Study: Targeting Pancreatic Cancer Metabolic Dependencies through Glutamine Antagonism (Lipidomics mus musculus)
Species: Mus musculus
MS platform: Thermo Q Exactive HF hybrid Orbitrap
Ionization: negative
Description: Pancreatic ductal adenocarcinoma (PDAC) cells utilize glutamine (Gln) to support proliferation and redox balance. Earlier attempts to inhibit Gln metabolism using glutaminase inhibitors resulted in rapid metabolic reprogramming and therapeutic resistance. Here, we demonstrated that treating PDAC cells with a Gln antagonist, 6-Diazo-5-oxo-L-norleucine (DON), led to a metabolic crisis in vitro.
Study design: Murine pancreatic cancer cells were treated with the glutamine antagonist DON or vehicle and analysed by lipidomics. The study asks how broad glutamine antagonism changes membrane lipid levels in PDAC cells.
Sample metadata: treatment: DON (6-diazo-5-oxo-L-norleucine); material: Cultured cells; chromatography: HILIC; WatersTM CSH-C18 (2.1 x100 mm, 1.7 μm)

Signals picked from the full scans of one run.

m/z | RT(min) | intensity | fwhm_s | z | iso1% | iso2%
443.2954 | 3.44 | 9.5e3 | 7 | - | - | -
532.3020 | 3.44 | 6.4e3 | 8 | - | - | -
491.2955 | 3.46 | 1.9e4 | 9 | 1 | 34 | -
357.2223 | 3.46 | 1.7e4 | 9 | - | - | -
409.2446 | 3.46 | 8.9e3 | 17 | - | - | -
393.1720 | 3.46 | 8.7e3 | 47 | - | - | -
375.9852 | 3.46 | 8.1e3 | 152 | - | - | -
358.2256 | 3.46 | 7.2e3 | 7 | - | - | -
505.3751 | 3.48 | 6.1e4 | 8 | - | - | -
454.3456 | 3.48 | 6.0e4 | 6 | 1 | 31 | 33
440.3298 | 3.48 | 5.6e4 | 6 | 1 | 34 | 33
481.3640 | 3.48 | 5.4e4 | 6 | 1 | 20 | -
467.3486 | 3.48 | 4.1e4 | 6 | 1 | 33 | -
553.8745 | 3.48 | 3.4e4 | 6 | 1 | 21 | -
457.3202 | 3.48 | 2.9e4 | 6 | - | - | -
449.3124 | 3.48 | 2.2e4 | 6 | 1 | 29 | -
581.3263 | 3.48 | 1.6e4 | 6 | - | - | -
393.2855 | 3.48 | 1.5e4 | 10 | 1 | 27 | -
419.3198 | 3.48 | 1.4e4 | 9 | 1 | 28 | -
366.9933 | 3.48 | 1.4e4 | 10 | - | - | -
539.8589 | 3.48 | 1.4e4 | 6 | - | - | -
606.3062 | 3.48 | 1.3e4 | 8 | 1 | 30 | -
358.1511 | 3.48 | 1.1e4 | 9 | - | - | -
587.5075 | 3.48 | 1.1e4 | 8 | - | - | -
480.3694 | 3.48 | 1.1e4 | 6 | - | - | -
459.3171 | 3.48 | 1.0e4 | 8 | - | - | -
516.3359 | 3.48 | 9.7e3 | 6 | 1 | 35 | -
447.0638 | 3.48 | 9.4e3 | 8 | 1 | 24 | -
440.2835 | 3.48 | 9.4e3 | 6 | - | - | -
651.9125 | 3.48 | 9.2e3 | 8 | - | - | -
393.2933 | 3.48 | 9.0e3 | 18 | - | - | -
373.0450 | 3.48 | 8.8e3 | 12 | - | - | -
432.2979 | 3.48 | 8.8e3 | 6 | - | - | -
519.3105 | 3.48 | 8.7e3 | 8 | - | - | -
739.4432 | 3.48 | 8.5e3 | 9 | 1 | 58 | -
660.5940 | 3.48 | 8.1e3 | 6 | 1 | 66 | -
421.2989 | 3.48 | 8.0e3 | 6 | - | - | -
553.9115 | 3.48 | 7.9e3 | 6 | - | - | -
576.9730 | 3.48 | 7.8e3 | 21 | - | - | -
596.2771 | 3.48 | 7.6e3 | 6 | - | - | -
371.0657 | 3.48 | 7.6e3 | 9 | - | - | -
494.3847 | 3.48 | 7.4e3 | 6 | - | - | -
628.3812 | 3.48 | 7.1e3 | 6 | - | - | -
549.8808 | 3.48 | 6.7e3 | 10 | - | - | -
393.1245 | 3.48 | 6.6e3 | 43 | - | - | -
614.3653 | 3.48 | 6.5e3 | 6 | - | - | -
498.3076 | 3.48 | 6.4e3 | 6 | - | - | -
398.9874 | 3.48 | 6.3e3 | 26 | - | - | -
497.3594 | 3.48 | 6.3e3 | 4 | - | - | -
469.2657 | 3.48 | 6.1e3 | 13 | - | - | -
469.8535 | 3.48 | 6.1e3 | 9 | - | - | -
655.9440 | 3.48 | 6.0e3 | 10 | - | - | -
696.5575 | 3.48 | 5.9e3 | 6 | - | - | -
883.7516 | 3.48 | 5.8e3 | 5 | - | - | -
491.3590 | 3.51 | 2.9e4 | 6 | 1 | 20 | -
440.9981 | 3.51 | 2.7e4 | 81 | 3 | 71 | -
409.2358 | 3.51 | 1.5e4 | 5 | - | - | -
352.2128 | 3.51 | 1.2e4 | 8 | - | - | -
387.0262 | 3.51 | 1.1e4 | 13 | - | - | -
395.2200 | 3.51 | 1.0e4 | 5 | - | - | -
394.1480 | 3.51 | 9.7e3 | 10 | 1 | 29 | -
674.6093 | 3.51 | 9.2e3 | 6 | - | - | -
620.3214 | 3.51 | 9.1e3 | 8 | 1 | 42 | -
430.3009 | 3.51 | 8.8e3 | 8 | - | - | -
493.0520 | 3.51 | 8.6e3 | 6 | - | - | -
401.2907 | 3.51 | 8.4e3 | 5 | - | - | -
395.1247 | 3.51 | 8.2e3 | 21 | - | - | -
447.3324 | 3.51 | 7.9e3 | 5 | - | - | -
393.2949 | 3.51 | 7.5e3 | 68 | - | - | -
412.2102 | 3.51 | 7.3e3 | 6 | - | - | -
502.3204 | 3.51 | 7.3e3 | 6 | - | - | -
374.0137 | 3.51 | 6.7e3 | 8 | - | - | -
682.5416 | 3.51 | 6.2e3 | 5 | - | - | -
477.3918 | 3.51 | 5.9e3 | 6 | - | - | -
623.2959 | 3.51 | 5.9e3 | 6 | - | - | -
463.3072 | 3.53 | 8.1e3 | 8 | - | - | -
439.3065 | 3.55 | 6.7e4 | 6 | 1 | 25 | 3
425.2910 | 3.55 | 1.9e4 | 8 | 1 | 29 | -
415.2621 | 3.55 | 1.6e4 | 6 | 1 | 28 | 28
430.9692 | 3.55 | 7.2e3 | 106 | - | - | -
397.1842 | 3.57 | 5.8e4 | 6 | 1 | 26 | -
443.9727 | 3.57 | 7.9e3 | 123 | - | - | -
472.2405 | 3.59 | 6.8e3 | 54 | - | - | -
397.2749 | 3.63 | 4.4e4 | 7 | 1 | 28 | -
367.2279 | 3.63 | 4.0e4 | 7 | 1 | 22 | -
568.3625 | 3.63 | 2.9e4 | 7 | 1 | 38 | -
508.3406 | 3.63 | 1.2e4 | 7 | - | - | -
650.3661 | 3.63 | 1.2e4 | 7 | 1 | 36 | -
664.3818 | 3.63 | 8.8e3 | 7 | 1 | 42 | -
379.2644 | 3.66 | 4.4e4 | 7 | 1 | 32 | -
585.3530 | 3.66 | 8.3e3 | 7 | - | - | -
443.2958 | 3.68 | 6.2e4 | 7 | 1 | 31 | -
416.9537 | 3.68 | 7.7e3 | 221 | - | - | -
501.3143 | 3.70 | 1.6e4 | 9 | 1 | 33 | -
608.3942 | 3.72 | 1.4e4 | 8 | 1 | 41 | -
557.1088 | 3.74 | 2.1e4 | 7 | 1 | 29 | -
485.0690 | 3.74 | 1.2e4 | 7 | - | - | -
396.2908 | 3.74 | 7.2e3 | 5 | - | - | -
433.3173 | 3.77 | 6.9e4 | 7 | 1 | 28 | -
409.2728 | 3.77 | 4.5e4 | 5 | 1 | 21 | 34
